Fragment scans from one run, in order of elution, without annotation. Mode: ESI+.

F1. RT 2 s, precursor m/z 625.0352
622.0282 100
623.0303 41
540.0042 18
477.9874 6
558.0156 5
541.0071 4
475.9911 4
393.9705 3

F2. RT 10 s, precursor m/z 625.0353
622.0283 100
623.0305 36
540.0050 14
477.9901 6
558.0161 5
541.0071 4
393.9706 4
475.9926 4

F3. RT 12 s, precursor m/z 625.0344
622.0292 100
623.0322 34
540.0059 15
477.9891 7
558.0157 6
541.0065 5
393.9703 4
455.9847 4
475.9925 3

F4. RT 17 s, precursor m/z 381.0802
381.0805 100
219.0292 25
160.0927 14
127.0257 13
163.0625 11
143.0213 10
155.0239 10
138.0686 9
244.1390 9
161.0249 8
201.0152 8
182.0142 7
373.7950 7
142.0794 6
214.1034 6
215.0412 6
203.0505 6
221.0213 6

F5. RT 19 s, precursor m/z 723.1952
381.0802 100
382.0822 16
383.0784 11
622.0275 5
104.0706 4

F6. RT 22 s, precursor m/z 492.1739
150.0587 100
133.0318 62
104.0530 31
151.0607 7
102.0547 6
130.0491 5
152.0539 4

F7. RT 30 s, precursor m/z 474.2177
132.1017 100
86.0966 37
133.1033 11
133.0574 7

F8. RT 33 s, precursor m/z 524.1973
165.0548 100
182.0818 93
136.0753 66
123.0436 16
183.0835 13
147.0451 11
166.0583 10
119.0488 9
137.0785 8
184.0901 3
91.0535 3

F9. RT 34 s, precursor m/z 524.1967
165.0546 100
182.0817 97
136.0751 84
147.0437 22
123.0432 15
166.0585 12
183.0855 11
119.0491 9
137.0783 8
95.0484 5
148.0480 3

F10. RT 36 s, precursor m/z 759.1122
622.0277 100
121.0647 39
138.0911 16
623.0303 14
540.0048 4
122.0682 3

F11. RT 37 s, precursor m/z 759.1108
622.0277 100
121.0644 34
623.0301 19
138.0901 17
540.0056 5
122.0680 4
624.0330 3

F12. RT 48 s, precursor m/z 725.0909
622.0273 100
104.0703 45
623.0232 15
87.0461 12
624.0339 8
105.0741 6
104.1024 5
330.0531 5
456.0094 4
125.9944 4
477.9812 4
539.9948 4
371.9743 4
136.0617 4
375.0331 4
416.0078 4
444.0041 3
626.7359 3
559.0392 3

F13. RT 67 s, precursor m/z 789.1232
622.0261 100
151.0754 70
168.1014 22
623.0301 10
152.0791 7
624.0293 4
169.1051 3

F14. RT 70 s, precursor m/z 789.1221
622.0245 100
151.0750 85
168.1019 22
623.0278 16
152.0782 5
91.0489 5
540.0117 5
169.1037 4
119.0686 4
444.0927 4
423.7021 4
621.8973 3
520.1218 3
119.0477 3
451.7956 3
538.0679 3
480.1152 3
786.4855 3

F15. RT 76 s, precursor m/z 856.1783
152.0566 100
346.0544 62
153.0580 14
347.0587 8

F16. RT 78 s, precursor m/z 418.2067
120.0805 100
166.0867 55
121.0830 11
167.0871 7
149.0615 7
131.0479 6
132.0493 3

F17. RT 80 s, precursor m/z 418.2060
120.0798 100
166.0861 56
121.0851 15
167.0857 10
149.0599 10
163.0470 6
103.0517 5
107.0457 5
93.0722 4
150.0631 4
191.0486 4
91.0527 4
136.0803 3
190.9930 3
152.0548 3
157.1052 3
122.0904 3
168.0921 3
223.0463 3
238.0536 3

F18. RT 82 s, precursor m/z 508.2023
120.0799 100
166.0857 66
152.0554 35
131.0466 20
121.0826 11
149.0621 10
103.0516 9
167.0897 9
174.0432 7
308.0421 6
325.0349 6
253.1680 6
204.0412 5
321.0004 5
168.0870 5
438.2144 5
163.0382 5
297.1064 5
107.0451 5
158.0136 5
162.0633 5
199.0198 5
120.0012 5
131.9898 5
280.0542 5
105.0405 5
270.7756 5
277.0660 5
318.0752 5
412.2510 4
184.0933 4
204.1009 4
223.0478 4
297.0515 4
329.0874 4
98.9822 4

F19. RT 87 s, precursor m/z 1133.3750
284.0986 100
152.0569 57
285.1016 12
567.1899 9
153.0561 4

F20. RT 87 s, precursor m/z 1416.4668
284.0989 100
152.0568 37
567.1887 31
285.1013 11
568.1916 8
153.0583 3

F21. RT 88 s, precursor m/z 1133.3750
284.0992 100
152.0569 82
285.1017 14
567.1898 10
153.0579 7

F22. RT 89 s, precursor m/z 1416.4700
284.0979 100
152.0563 33
567.1886 27
285.1012 20
153.0593 8
568.1925 4
306.0812 3

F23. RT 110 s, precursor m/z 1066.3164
308.0891 100
121.0291 81
289.0727 38
245.0574 35
454.1530 35
189.0301 34
179.0466 32
309.1009 31
283.0807 30
233.0618 29
470.1430 29
271.0615 29
310.0928 25
315.0822 21
435.1151 21
904.2718 20
162.0242 17
267.0832 17
921.2715 17
265.0653 16
290.0710 15
235.0635 15
1066.3239 15
291.0829 14
596.1472 14
477.1193 14
759.2308 14
456.1520 14
289.0403 14
272.0732 13
890.5400 13
241.0730 13
144.1836 13
590.1576 13
452.1440 13
399.1253 12

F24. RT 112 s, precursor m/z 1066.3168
308.0910 100
121.0274 83
267.0884 31
315.0617 24
289.0689 23
179.0476 23
454.1534 22
283.0816 18
290.0761 15
189.0308 14
265.0741 13
309.0918 13
129.0534 12
162.0243 12
151.0417 12
470.1397 12
350.1105 11
1066.3170 11
169.0481 11
249.0714 10
310.0906 9
758.2053 9
444.1041 9
616.2036 9
259.0668 8
215.0235 8
233.0612 8
455.1526 8
145.0492 8
341.1123 7
234.0536 7
904.2486 7
180.0606 7
243.0681 6
245.0603 6
353.0743 6

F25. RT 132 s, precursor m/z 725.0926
622.0275 100
104.0720 40
87.0425 23
623.0273 23
105.0742 13
334.0222 11
540.0113 11
299.9992 9
86.0609 9
332.9583 8
644.0726 8
163.0445 8
618.0062 7
317.0124 7
416.7405 7
440.0061 7
621.8937 7
477.9655 6
459.1239 6
573.1344 6
130.0462 6
432.9940 6
602.6267 6
148.0555 6
316.9558 6
622.2744 6
532.1439 6
187.0552 5
288.0195 5
245.9751 5
349.0986 5
350.0577 5
367.1356 5
385.1662 5
477.8568 5
201.1151 5

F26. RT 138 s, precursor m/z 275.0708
112.0503 100
97.0285 13
113.0528 10
95.0245 10

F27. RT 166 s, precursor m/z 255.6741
110.0712 100
156.0765 65
84.0810 18
93.0475 11
111.0743 10
157.0802 10
86.0953 8
178.1336 7
166.0602 6
223.1512 5
199.1788 4
156.1168 4
83.0625 4
94.0695 4
180.1357 4
197.1602 4
251.1523 4
95.0601 4
94.0474 4
124.0160 3
182.0898 3
141.0995 3
81.0525 3
126.0973 3
151.9887 3
114.1116 3
133.0657 3
112.0858 3
233.1481 3
93.0655 3
126.1129 3
155.9932 3
234.1295 3
110.0406 3

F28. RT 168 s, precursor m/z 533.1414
163.0387 100
162.0220 59
179.0470 40
144.0169 18
116.0158 12
137.0628 11
164.0409 11
395.2522 10
312.1522 8
145.0239 8
313.0855 8
135.0440 8
173.0626 7
349.2622 6
81.0396 6
214.1672 6
196.0661 6
515.2723 6
77.0237 5
142.0286 5
121.0906 5
202.0863 5
136.9958 5
165.0563 5
195.0693 5
89.0358 5
187.0567 5
180.0507 5
274.0434 5
314.1656 5
167.0858 5
164.1831 5
187.1492 5
267.0263 5
337.0845 5
139.0403 4

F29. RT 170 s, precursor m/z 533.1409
163.0388 100
162.0209 38
144.0116 25
179.0466 23
305.9763 12
396.2591 12
116.0311 12
139.0346 11
116.0134 11
338.1119 10
325.0529 10
164.0417 10
313.0895 9
277.0544 9
395.7584 9
148.0797 9
517.2373 9
282.1801 8
186.0328 8
301.1505 8
469.2722 8
112.0415 7
130.1097 7
211.0389 7
387.1941 7
111.0419 7
159.1153 7
215.1138 7
289.0901 7
117.0249 7
516.2745 7
175.1163 7
293.0352 7
314.2148 7
145.0235 7
223.0449 7

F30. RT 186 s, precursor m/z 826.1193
622.0287 100
188.0711 39
205.0972 17
623.0289 13
189.0745 5

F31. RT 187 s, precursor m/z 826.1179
622.0287 100
188.0708 42
205.0975 20
623.0300 14
189.0733 5
146.0601 3

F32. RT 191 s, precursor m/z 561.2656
188.0710 100
147.0752 70
183.1134 39
130.0494 29
205.0980 29
146.0594 22
271.0710 14
101.0729 13
357.1790 13
211.1027 12
199.1097 12
340.1736 12
358.1492 12
246.1513 11
341.1645 11
170.0624 11
189.0714 10
196.0970 9
216.9463 9
341.0176 9
429.2250 9
444.2582 9
297.0792 9
359.1411 9
184.0530 9
460.7701 9
138.0916 8
195.1151 8
178.0865 8
386.0684 8
339.1732 8
343.1064 8
479.2707 8
148.0750 8
164.0642 8
228.1357 8

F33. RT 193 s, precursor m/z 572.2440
206.1001 100
188.0895 68
188.0718 66
205.0951 22
468.7694 20
189.0956 17
107.0184 17
146.0641 16
358.0717 14
100.0335 13
118.0705 13
209.0650 12
243.1332 12
132.0790 12
304.1324 12
351.1450 12
145.0851 12
330.0767 12
190.1203 11
159.0377 11
171.1219 11
229.0837 11
161.1030 11
367.7455 11
402.2563 11
359.2239 10
159.0678 10
191.0481 10
170.0805 10
379.1843 10
128.0704 9
208.0961 9
369.0545 9
188.1297 9
206.1571 9
234.0823 9

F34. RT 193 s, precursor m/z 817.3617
205.0973 100
188.0701 49
206.1005 24
189.0730 10
409.1829 9
146.0596 3
170.0546 3
192.0804 3

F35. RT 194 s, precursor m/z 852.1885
231.1691 100
622.0323 52
227.0792 41
205.1030 35
232.1746 29
623.0339 15
228.0801 13
152.0548 12
188.0695 12
555.1278 12
185.1681 12
305.7259 10
405.6930 10
186.9724 10
474.0222 9
86.0949 9
447.1302 9
485.0767 9
622.2446 9
487.0918 9
624.0090 9
470.0479 8
409.1646 8
203.1719 8
230.0929 8
224.0616 8
244.0486 8
257.1491 7
720.3703 7
275.1151 7
473.2390 7
645.1020 7
271.0441 7
417.0531 7
484.1274 7
249.0595 7

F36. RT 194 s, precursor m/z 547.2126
188.0707 100
205.0972 26
189.0728 17
206.1142 16
171.0204 9
326.1325 9
228.0964 9
159.0908 8
132.0850 8
144.0809 8
335.9546 8
147.0604 7
147.8379 7
297.0174 7
307.1530 7
213.1615 6
241.0819 6
116.0954 6
450.2923 6
245.9470 6
250.1244 6
397.0411 6
413.1156 6
494.0161 6
213.0860 6
146.0592 6
235.0171 6
236.0760 6
211.1631 5
245.0778 5
251.0119 5
173.0573 5
188.0342 5
196.0855 5
197.0556 5
231.0409 5

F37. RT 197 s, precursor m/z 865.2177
332.0747 100
136.0619 74
510.0782 27
205.0963 22
661.1271 18
333.0760 17
188.0704 14
511.0776 14
152.0554 13
492.0759 11
526.0945 9
189.0676 8
161.0718 7
216.0896 7
334.0830 7
485.0952 6
663.1287 5
724.1471 5
860.0229 5
136.0987 5
627.2049 5
512.0640 5
551.9753 5
602.0416 5
331.6791 5
453.1389 5
466.1294 4
206.1070 4
137.9209 4
232.0836 4
238.0661 4
229.0929 4
345.0095 4
335.1208 4
433.1433 4
112.0437 4

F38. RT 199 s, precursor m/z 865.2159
332.0742 100
136.0610 31
510.0658 27
216.0826 17
152.0582 15
723.1400 13
227.0798 12
189.0727 10
409.1848 10
509.1927 10
205.0963 9
492.0677 9
147.0774 9
205.1335 9
179.0592 9
188.0722 8
146.0567 8
217.0957 8
127.0412 8
507.1488 8
333.0930 8
806.1009 8
391.0694 7
466.9881 7
343.2057 7
115.0502 7
144.0929 7
299.0992 7
611.0863 7
554.0681 7
637.2434 7
188.0998 6
233.0795 6
417.0938 6
581.8211 6
366.1115 6

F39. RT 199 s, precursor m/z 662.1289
136.0603 100
152.0628 29
188.0692 26
216.0892 18
332.0736 15
205.0957 15
178.0575 13
135.0456 10
179.0539 10
557.2850 9
364.0980 8
440.0480 8
254.1626 8
189.0721 8
202.0835 8
281.0869 8
137.0663 8
315.0508 8
544.0945 8
247.0522 7
142.0760 7
386.0410 7
394.1069 7
395.1259 7
246.1436 7
250.0050 7
341.0910 7
524.0701 7
345.0093 7
493.0582 7
146.0615 7
459.9424 7
198.0897 6
300.0519 6
372.0936 6
493.2613 6

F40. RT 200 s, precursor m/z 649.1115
288.0360 100
152.0544 39
514.0609 37
136.0626 32
112.0501 31
289.0394 21
205.0966 19
367.9980 18
649.1167 18
434.0961 17
188.0671 17
243.0417 15
539.9854 12
190.0600 11
162.0650 11
306.0498 11
274.9704 10
227.0682 10
386.0167 10
403.0093 10
447.1210 10
213.0471 9
622.0342 9
230.1038 9
271.0656 9
290.0382 9
156.0668 9
337.1456 9
189.0721 9
372.2334 9
430.1003 9
290.0868 8
130.0886 8
538.0671 8
148.0547 7
389.9788 7

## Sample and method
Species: Solanum tuberosum
Acquired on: maXis Impact
Method: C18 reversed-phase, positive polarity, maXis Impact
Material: potato tuber
Flesh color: Red
Strain: Mountain Rose
Treatment: Steamed
Title: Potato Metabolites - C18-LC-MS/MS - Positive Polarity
